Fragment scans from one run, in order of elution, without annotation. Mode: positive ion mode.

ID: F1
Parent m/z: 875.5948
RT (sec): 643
m/e I(rel)
226.952 181
388.864 85
441.293 247
442.297 132
455.309 129
457.270 999
458.274 338
459.273 84
459.353 96
461.357 357
462.362 233
463.352 69
522.596 72
669.991 75

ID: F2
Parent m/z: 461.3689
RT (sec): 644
m/e I(rel)
127.149 999
149.025 559
158.965 542
226.947 435
275.158 485
293.171 564
328.397 271
344.192 277
393.208 344
419.318 717
458.275 288
459.275 638
459.348 401
459.805 299

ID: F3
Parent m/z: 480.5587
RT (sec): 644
m/e I(rel)
441.297 999
442.299 339
442.361 24
443.301 23
477.269 21
478.326 43

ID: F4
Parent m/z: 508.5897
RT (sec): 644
m/e I(rel)
143.029 43
155.071 42
195.043 36
226.972 42
316.159 35
328.888 39
348.235 41
424.148 34
439.147 50
441.297 999
442.303 430
443.301 129
469.361 93
505.344 41

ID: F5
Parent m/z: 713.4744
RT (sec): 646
m/e I(rel)
158.963 360
184.887 227
226.949 999
227.965 138
250.180 143
293.134 171
294.938 290
541.385 179
542.390 225
625.430 143
627.425 536
695.429 149
711.422 189
711.464 319

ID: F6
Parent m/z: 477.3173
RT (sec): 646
m/e I(rel)
134.090 448
152.087 588
169.081 448
257.935 476
279.157 458
345.237 756
357.296 467
417.358 458
441.286 504
448.300 514
475.322 672
475.431 448
475.812 532
477.313 999

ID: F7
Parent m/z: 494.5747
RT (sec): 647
m/e I(rel)
158.963 435
226.950 999
262.871 343
294.937 429
351.264 319
362.919 288
395.184 325
427.270 313
454.305 307
455.312 552
456.309 307
461.812 319
491.356 337
492.554 490

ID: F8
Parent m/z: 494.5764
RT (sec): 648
m/e I(rel)
98.067 197
141.169 229
172.941 237
226.950 999
362.928 253
389.822 213
425.197 197
425.250 233
437.331 241
441.202 213
455.314 478
456.308 253
491.375 332
492.550 458

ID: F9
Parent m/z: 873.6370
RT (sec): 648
m/e I(rel)
226.952 132
315.147 103
438.495 105
441.297 813
442.297 297
453.295 99
455.310 999
456.316 243
457.270 666
457.324 365
458.277 240
458.322 157
459.270 100
496.324 99

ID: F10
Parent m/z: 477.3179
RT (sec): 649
m/e I(rel)
182.085 161
193.080 178
197.074 164
200.949 175
214.119 185
282.113 164
289.187 168
344.815 175
433.191 168
441.306 532
461.367 161
475.327 275
475.377 285
477.312 999

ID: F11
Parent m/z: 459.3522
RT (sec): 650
m/e I(rel)
131.073 53
175.086 47
213.892 48
218.866 48
235.099 72
236.097 72
283.161 46
332.267 48
414.370 83
417.307 73
456.320 111
457.274 140
457.327 999
457.399 61

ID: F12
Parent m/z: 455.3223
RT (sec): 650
m/e I(rel)
130.972 543
173.990 532
244.297 554
254.879 532
315.160 510
315.184 738
329.172 955
331.053 532
367.022 608
430.933 543
436.351 619
452.486 662
453.297 999
453.358 586

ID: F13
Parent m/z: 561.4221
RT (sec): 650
m/e I(rel)
133.083 429
191.102 710
191.144 375
200.163 382
203.153 406
247.045 390
296.332 445
343.225 445
529.383 812
530.369 585
530.403 546
558.554 679
559.386 999
559.436 453

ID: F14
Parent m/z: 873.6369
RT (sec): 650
m/e I(rel)
226.950 229
438.511 61
441.296 911
442.300 421
453.300 79
454.302 112
455.313 999
456.315 263
457.271 321
457.329 354
458.275 108
458.329 105
459.339 121
566.899 61

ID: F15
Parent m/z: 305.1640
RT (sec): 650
m/e I(rel)
137.115 514
303.107 999
303.137 676

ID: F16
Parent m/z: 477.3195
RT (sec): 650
m/e I(rel)
151.077 324
152.079 344
174.941 324
193.119 344
226.070 317
308.979 432
399.167 419
435.361 324
441.300 554
461.358 446
474.303 351
475.328 472
475.377 371
477.313 999

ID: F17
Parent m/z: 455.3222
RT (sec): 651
m/e I(rel)
171.056 298
175.018 493
193.028 317
231.092 329
285.252 292
289.084 378
315.158 292
356.164 292
379.774 323
412.368 317
413.250 396
453.235 341
453.294 999
453.798 353

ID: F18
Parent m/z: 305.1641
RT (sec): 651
m/e I(rel)
137.098 500
152.981 418
199.105 453
231.994 639
235.139 430
303.155 999

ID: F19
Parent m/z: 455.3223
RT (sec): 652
m/e I(rel)
127.039 621
156.091 706
181.959 585
279.123 548
306.907 548
320.863 950
415.316 865
435.343 609
450.839 694
452.226 816
453.210 573
453.248 901
453.290 743
453.361 999

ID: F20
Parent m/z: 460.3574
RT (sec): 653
m/e I(rel)
131.086 340
149.021 873
158.967 340
175.109 333
226.952 415
256.958 326
270.113 318
271.757 326
328.829 326
393.204 769
419.331 836
457.322 999
458.260 422
458.326 533

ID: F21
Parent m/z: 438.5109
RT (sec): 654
m/e I(rel)
62.063 511
151.153 477
214.245 500
277.254 511
287.062 477
297.219 511
298.349 591
313.043 454
347.125 500
371.162 999
395.750 545
397.349 477
400.747 522
436.794 454

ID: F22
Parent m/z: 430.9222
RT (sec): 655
m/e I(rel)
138.102 102
149.023 319
158.961 202
226.950 999
228.958 94
247.161 90
289.179 115
391.297 163
397.233 115
417.265 102
428.298 261
429.126 111
429.173 165
429.317 144

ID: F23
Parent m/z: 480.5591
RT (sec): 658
m/e I(rel)
127.146 128
167.038 149
211.098 146
245.018 130
258.296 146
261.176 138
265.777 138
289.176 141
400.360 157
433.329 213
441.296 999
442.291 436
477.356 199
478.228 218

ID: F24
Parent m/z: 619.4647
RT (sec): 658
m/e I(rel)
291.245 74
373.279 79
440.946 79
495.384 70
551.343 71
582.910 87
589.448 68
596.694 104
599.423 89
615.958 70
616.452 81
617.368 95
617.434 122
617.508 999

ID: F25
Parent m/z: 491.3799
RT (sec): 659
m/e I(rel)
99.085 573
250.104 639
257.229 626
318.796 786
327.232 599
353.820 719
387.068 826
420.282 613
421.082 599
425.122 693
451.359 852
455.308 812
488.317 812
489.398 999

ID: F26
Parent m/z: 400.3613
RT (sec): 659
m/e I(rel)
129.983 999
185.133 588
200.064 470
268.317 600
281.018 600
305.239 482
337.105 517
354.843 435
358.364 658
397.315 506

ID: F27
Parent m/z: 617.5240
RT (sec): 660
m/e I(rel)
119.066 436
226.951 589
253.109 427
281.285 427
300.902 418
319.196 427
451.228 453
547.304 470
614.344 931
614.507 444
615.343 922
615.435 692
615.455 999
615.470 743

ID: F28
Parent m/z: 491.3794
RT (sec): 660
m/e I(rel)
114.984 277
242.284 366
363.797 262
407.191 227
420.878 247
455.315 999
488.366 242
488.485 282
488.832 232
489.212 252
489.266 376
489.306 544
489.351 331
489.387 613

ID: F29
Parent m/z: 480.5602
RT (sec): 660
m/e I(rel)
127.146 201
141.163 195
149.020 206
154.160 165
170.154 153
235.798 156
275.165 237
282.305 173
433.330 204
434.323 156
441.294 999
442.296 709
477.357 156
478.320 187

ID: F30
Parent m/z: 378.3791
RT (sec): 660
m/e I(rel)
97.054 461
107.092 442
121.101 403
127.093 567
145.942 423
154.120 461
158.968 423
165.124 452
184.892 538
244.900 480
262.878 423
294.303 413
308.296 999
310.821 480

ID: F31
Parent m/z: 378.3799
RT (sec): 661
m/e I(rel)
114.092 378
145.947 369
154.113 369
184.880 453
225.197 403
242.917 453
243.946 470
244.953 369
258.821 420
279.283 403
308.295 999
310.320 386
322.301 369
360.361 453

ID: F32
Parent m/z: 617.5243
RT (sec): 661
m/e I(rel)
135.053 671
142.093 776
193.119 736
232.142 684
235.090 999
250.227 723
321.198 657
337.105 684
372.409 671
455.322 855
481.253 828
503.377 657
545.373 828
615.435 723

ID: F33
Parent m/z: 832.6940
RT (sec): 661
m/e I(rel)
158.963 47
187.107 56
227.941 52
260.733 48
301.206 78
380.274 58
400.352 226
401.351 69
430.911 60
455.313 999
456.314 507
457.316 48
484.245 56
496.326 73

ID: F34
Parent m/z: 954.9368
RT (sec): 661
m/e I(rel)
158.971 55
226.949 92
240.967 56
320.864 76
455.313 310
456.320 78
520.580 65
521.241 67
521.586 74
522.596 999
523.596 508
524.618 56
583.886 55
634.886 54

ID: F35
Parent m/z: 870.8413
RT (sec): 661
m/e I(rel)
226.949 151
270.021 65
362.928 66
389.873 103
438.502 709
439.506 330
440.504 77
441.297 971
442.300 266
455.311 999
456.314 309
494.556 166
495.567 77
702.864 98

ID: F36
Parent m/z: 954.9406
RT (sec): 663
m/e I(rel)
226.952 88
430.906 62
455.315 164
456.306 60
496.351 57
522.264 67
522.595 999
523.297 73
523.599 496
524.607 85
525.818 60
575.430 59
951.526 61
952.663 59

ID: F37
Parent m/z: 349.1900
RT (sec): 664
m/e I(rel)
135.120 551
199.069 436
237.020 413
281.136 402
347.106 402
347.179 999
347.207 482
347.251 574

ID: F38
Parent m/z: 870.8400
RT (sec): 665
m/e I(rel)
226.953 204
362.925 124
363.935 89
430.917 133
438.503 965
439.505 282
441.297 528
442.298 204
443.302 101
455.313 999
456.318 180
458.321 72
494.565 103
566.891 111

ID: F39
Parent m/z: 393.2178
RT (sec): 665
m/e I(rel)
90.974 999
150.022 981
161.101 803
224.943 785
236.071 642
284.214 821
296.952 892
329.245 678
345.237 660
390.371 535
391.213 909
391.360 803

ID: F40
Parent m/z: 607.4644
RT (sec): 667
m/e I(rel)
153.050 506
211.054 675
226.953 432
309.161 452
337.201 412
367.310 452
393.255 776
394.257 513
404.918 479
435.303 439
455.308 479
589.450 466
605.426 999
605.516 439

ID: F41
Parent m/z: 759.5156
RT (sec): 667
m/e I(rel)
133.975 203
226.951 286
275.158 211
324.932 232
327.898 224
357.167 245
361.199 638
445.290 999
446.292 369
516.869 207
593.423 245
714.768 207
755.455 336
757.524 290

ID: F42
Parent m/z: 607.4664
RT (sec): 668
m/e I(rel)
138.046 442
173.079 640
211.058 903
225.069 999
253.104 615
283.311 557
380.250 544
393.262 448
455.312 506
465.358 429
506.346 551
589.439 557
604.474 436
605.423 717

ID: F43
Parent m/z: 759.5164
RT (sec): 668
m/e I(rel)
158.965 147
184.889 159
207.092 147
253.908 156
305.159 165
361.197 999
362.200 350
362.920 388
405.253 150
445.293 400
446.301 159
459.313 300
522.601 214
755.442 185

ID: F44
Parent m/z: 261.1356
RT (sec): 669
m/e I(rel)
123.045 398
123.967 398
146.817 310
165.084 336
168.989 336
171.026 424
178.134 389
180.984 398
256.863 318
259.030 336
259.082 433
259.119 301
259.155 327
259.287 999

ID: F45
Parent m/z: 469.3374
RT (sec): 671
m/e I(rel)
155.138 259
200.955 227
218.919 223
226.953 335
238.256 196
265.959 187
329.165 723
331.107 201
423.363 259
424.401 201
466.531 633
466.823 223
467.384 281
467.535 999

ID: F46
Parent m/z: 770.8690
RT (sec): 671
m/e I(rel)
146.118 218
158.962 407
226.951 999
260.852 218
270.313 222
294.939 341
337.108 333
362.928 863
405.278 218
430.912 469
498.901 522
636.919 218
639.489 226
770.868 247

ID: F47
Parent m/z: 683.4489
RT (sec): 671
m/e I(rel)
158.962 521
226.953 999
297.168 521
347.296 533
362.928 788
420.883 577
455.316 976
465.245 555
549.448 533
551.335 566
606.274 799
619.454 766
638.441 610
662.506 555

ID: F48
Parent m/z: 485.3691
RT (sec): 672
m/e I(rel)
184.897 201
227.256 223
254.901 264
315.166 214
352.899 285
404.912 189
419.127 193
421.216 214
465.505 218
482.264 403
482.524 999
482.791 189
483.310 285
483.532 563

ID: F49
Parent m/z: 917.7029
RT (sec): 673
m/e I(rel)
226.947 121
362.929 170
379.916 89
455.310 999
456.313 287
457.316 129
469.331 213
470.328 124
481.550 99
482.531 91
485.355 235
486.358 181
522.591 112
702.854 86

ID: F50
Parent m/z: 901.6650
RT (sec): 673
m/e I(rel)
226.951 332
362.921 153
441.295 195
442.303 135
451.287 135
455.313 999
456.318 290
469.328 752
470.325 303
471.338 220
479.367 139
702.866 159
770.843 150
898.706 175

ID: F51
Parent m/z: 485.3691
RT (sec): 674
m/e I(rel)
190.904 170
216.922 166
226.117 170
226.258 173
246.216 180
258.309 166
442.298 261
464.517 199
482.271 320
482.367 215
482.534 999
483.258 251
483.362 304
483.531 438

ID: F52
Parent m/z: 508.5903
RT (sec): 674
m/e I(rel)
73.090 164
155.068 164
226.954 237
306.894 224
317.264 167
325.323 155
365.375 174
392.321 142
439.140 155
441.335 148
469.323 999
470.332 385
505.374 344
506.516 253

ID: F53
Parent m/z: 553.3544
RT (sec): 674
m/e I(rel)
136.128 53
441.218 125
442.221 50
455.317 90
497.277 999
498.280 386
499.284 52
538.308 49
549.447 64
550.424 75
550.626 121
551.346 198
551.415 58
551.625 109

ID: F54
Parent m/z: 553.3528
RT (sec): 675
m/e I(rel)
265.329 32
297.339 38
385.150 37
430.904 46
441.218 54
485.357 55
486.368 33
497.279 999
498.283 433
499.282 178
538.315 35
550.629 79
551.351 150
551.416 37

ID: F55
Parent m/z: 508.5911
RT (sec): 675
m/e I(rel)
172.065 120
216.089 126
230.076 120
252.884 123
270.316 156
271.125 146
284.332 133
371.166 187
469.329 999
470.331 482
505.382 241
505.433 118
506.407 133
506.450 123

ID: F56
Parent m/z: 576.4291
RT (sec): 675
m/e I(rel)
251.046 403
301.220 116
307.110 576
363.169 588
364.175 140
475.295 979
476.299 314
520.349 999
521.355 169
573.406 194
573.465 206
574.410 157
574.489 116
576.431 151

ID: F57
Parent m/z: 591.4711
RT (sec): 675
m/e I(rel)
205.049 101
245.109 85
389.859 107
441.219 171
455.320 120
497.277 999
498.281 280
524.286 106
525.298 101
553.336 143
554.350 86
588.569 114
589.411 135
589.442 262

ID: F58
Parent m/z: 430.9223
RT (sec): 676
m/e I(rel)
120.019 48
135.053 60
149.023 110
158.963 155
188.919 52
226.950 999
227.951 75
285.093 55
311.290 54
415.249 84
428.293 48
428.365 58
429.317 120
429.376 48

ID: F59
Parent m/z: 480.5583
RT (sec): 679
m/e I(rel)
95.108 627
107.109 392
153.126 392
215.193 558
225.274 382
311.253 529
358.299 402
410.818 411
441.398 999
461.430 392
477.329 421
477.433 431
477.511 421
478.443 441

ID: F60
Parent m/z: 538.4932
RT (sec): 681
m/e I(rel)
130.004 257
135.000 245
171.145 298
197.118 493
215.125 612
216.128 310
260.185 412
265.959 314
284.348 245
469.325 726
470.332 416
471.422 245
507.310 232
536.615 999

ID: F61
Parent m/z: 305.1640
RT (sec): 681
m/e I(rel)
152.861 307
193.078 299
303.107 444
303.144 999

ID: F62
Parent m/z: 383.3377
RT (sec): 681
m/e I(rel)
109.065 999
111.116 605
123.080 350
165.161 328
187.153 394
221.145 328
231.183 459
285.228 314
326.298 357
342.217 416
344.217 321
365.318 569
381.219 554
381.362 328

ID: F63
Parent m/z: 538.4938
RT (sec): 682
m/e I(rel)
171.136 243
197.116 975
200.950 324
215.131 596
216.127 163
260.178 177
261.193 206
265.963 192
441.300 169
454.800 169
469.329 999
470.324 293
489.798 187
536.614 883

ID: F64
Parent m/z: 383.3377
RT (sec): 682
m/e I(rel)
97.061 307
100.078 461
109.062 392
109.103 346
111.117 999
112.119 607
117.109 369
122.066 361
147.943 354
173.135 392
175.956 407
241.159 323
319.222 323
365.322 369

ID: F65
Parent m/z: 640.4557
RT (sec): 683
m/e I(rel)
146.113 749
221.971 866
234.904 749
241.184 766
289.100 799
308.878 766
311.290 749
397.207 749
519.449 915
532.351 782
568.486 849
621.450 949
638.390 999
638.455 949

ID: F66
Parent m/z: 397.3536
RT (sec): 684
m/e I(rel)
109.061 487
109.099 223
121.105 269
131.086 289
158.962 999
159.116 238
163.151 274
175.017 233
185.127 233
299.231 264
313.273 370
361.298 269
362.195 238
379.358 248

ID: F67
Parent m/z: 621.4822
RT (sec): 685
m/e I(rel)
138.025 781
211.056 992
281.135 601
295.158 631
351.217 496
408.290 751
435.306 601
463.332 526
519.366 579
519.419 526
547.396 488
603.452 729
619.388 496
619.443 999

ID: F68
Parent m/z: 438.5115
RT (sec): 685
m/e I(rel)
127.110 999
151.069 799
214.249 835
252.880 871
274.167 781
286.310 799
302.179 835
305.162 781
398.366 781
400.343 871
408.279 962
411.365 762
435.334 799
436.447 781

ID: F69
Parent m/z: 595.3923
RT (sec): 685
m/e I(rel)
121.100 368
158.962 527
194.096 276
226.950 999
282.313 368
294.940 417
343.216 386
373.165 313
447.897 276
531.412 313
591.459 294
593.347 313
593.422 411
593.471 368

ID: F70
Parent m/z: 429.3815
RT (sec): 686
m/e I(rel)
137.096 274
158.963 259
163.112 253
164.114 176
165.090 981
166.093 168
176.083 174
177.090 290
191.104 148
205.119 247
226.949 999
359.291 136
383.330 138
427.284 138

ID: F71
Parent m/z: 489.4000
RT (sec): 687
m/e I(rel)
143.043 320
173.014 397
211.089 320
283.941 328
284.901 343
285.123 397
289.170 351
303.122 343
351.801 351
352.798 534
360.957 374
429.379 503
447.347 694
487.334 999

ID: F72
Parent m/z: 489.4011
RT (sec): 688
m/e I(rel)
162.103 515
216.925 999
224.925 577
226.953 834
307.190 556
391.321 504
395.224 453
429.368 525
441.323 453
485.775 494
486.286 515
487.278 453
487.330 474
487.370 587

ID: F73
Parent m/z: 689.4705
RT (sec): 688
m/e I(rel)
138.029 93
198.049 126
211.053 218
301.204 197
313.167 178
365.224 117
375.247 112
605.269 139
621.469 999
622.467 659
623.479 238
643.444 130
644.452 118
686.438 127

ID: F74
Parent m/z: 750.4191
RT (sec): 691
m/e I(rel)
459.805 45
693.348 134
695.347 82
709.378 999
710.386 421
710.456 57
711.379 542
711.587 46
712.382 270
713.401 67
746.854 62
747.517 75
747.851 67
748.870 59

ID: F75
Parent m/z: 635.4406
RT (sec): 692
m/e I(rel)
158.964 322
226.951 679
235.093 999
236.098 300
237.103 160
362.928 560
363.931 138
430.909 493
498.897 115
617.419 117
618.427 136
632.532 140
633.412 279
633.460 242

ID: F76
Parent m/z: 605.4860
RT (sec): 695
m/e I(rel)
100.116 359
129.988 532
173.082 395
176.069 402
218.083 367
268.963 374
401.933 568
469.364 367
469.933 503
474.311 546
520.570 410
602.427 402
603.426 791
603.462 999

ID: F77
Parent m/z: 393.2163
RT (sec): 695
m/e I(rel)
158.961 588
226.951 999
252.065 291
277.158 255
339.272 305
352.795 269
391.200 524

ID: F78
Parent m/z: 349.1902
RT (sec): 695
m/e I(rel)
216.923 611
347.125 895
347.175 611
347.218 999

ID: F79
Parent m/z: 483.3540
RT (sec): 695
m/e I(rel)
172.120 109
257.267 115
281.906 102
296.208 102
365.125 107
411.225 107
413.255 107
441.291 259
442.299 146
471.256 102
480.545 999
481.258 819
481.359 122
481.548 420

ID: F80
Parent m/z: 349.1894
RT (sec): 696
m/e I(rel)
151.082 999
181.994 744
274.824 862
347.121 881
347.148 823
347.224 568

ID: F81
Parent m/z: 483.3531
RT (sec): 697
m/e I(rel)
124.881 139
129.992 104
156.078 84
176.952 104
354.360 100
441.288 450
442.291 92
464.529 170
478.438 98
480.546 999
481.262 667
481.509 168
481.550 512
481.822 102

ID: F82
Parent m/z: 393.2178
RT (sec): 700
m/e I(rel)
61.989 210
144.040 174
158.960 226
237.148 182
259.914 190
260.859 194
340.814 218
354.199 182
355.233 174
390.366 872
391.186 198
391.290 186
391.377 999
391.431 238

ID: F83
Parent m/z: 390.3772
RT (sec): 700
m/e I(rel)
133.085 829
211.173 716
254.882 716
317.086 999
320.845 697
324.212 885
333.233 659
347.170 810
388.282 754

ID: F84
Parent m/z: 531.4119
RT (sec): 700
m/e I(rel)
176.120 70
191.104 999
192.108 82
209.115 113
226.951 356
228.952 98
253.104 655
254.106 99
296.984 70
362.924 85
400.362 67
529.319 205
529.379 83
529.821 75

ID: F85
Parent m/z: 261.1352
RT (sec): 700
m/e I(rel)
155.054 666
178.982 736
190.188 771
190.990 666
191.040 736
200.132 613
203.849 771
218.940 789
223.011 999
258.272 999
259.114 859

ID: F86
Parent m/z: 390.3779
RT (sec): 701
m/e I(rel)
158.964 515
188.988 999
204.008 575
233.051 651
252.879 605
253.880 727
302.718 848
371.221 697
374.018 651
388.243 591

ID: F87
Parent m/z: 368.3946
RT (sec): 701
m/e I(rel)
130.127 41
130.162 39
133.099 45
158.155 37
163.108 43
200.203 38
256.259 65
257.277 50
312.325 131
313.334 68
313.375 40
324.984 39
366.139 98
368.389 999

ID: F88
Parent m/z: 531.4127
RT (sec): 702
m/e I(rel)
158.961 68
191.104 999
209.115 102
226.952 202
253.104 380
254.108 98
264.278 52
362.931 47
403.170 48
529.269 57
529.310 64
529.378 70
529.419 137
529.469 83

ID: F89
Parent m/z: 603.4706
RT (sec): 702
m/e I(rel)
108.854 202
158.964 325
215.114 177
293.216 188
347.214 401
399.279 177
421.153 281
430.914 364
453.401 191
575.362 180
586.450 270
601.350 227
601.443 999
601.517 418

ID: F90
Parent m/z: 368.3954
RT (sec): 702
m/e I(rel)
121.105 455
129.988 447
130.159 999
145.100 350
158.967 350
214.212 358
254.953 343
256.262 470
269.081 373
270.052 418
310.314 343
312.323 708
313.331 760
366.816 343

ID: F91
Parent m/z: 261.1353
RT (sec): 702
m/e I(rel)
82.962 867
165.888 830
259.121 810
259.283 999

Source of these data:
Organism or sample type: Cyanobacteria
Acquired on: maXis
Preparation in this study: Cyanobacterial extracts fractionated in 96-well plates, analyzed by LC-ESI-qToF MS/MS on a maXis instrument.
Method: LC-ESI-qToF MS/MS, maXis
Study: Cyanobacteria
Accession: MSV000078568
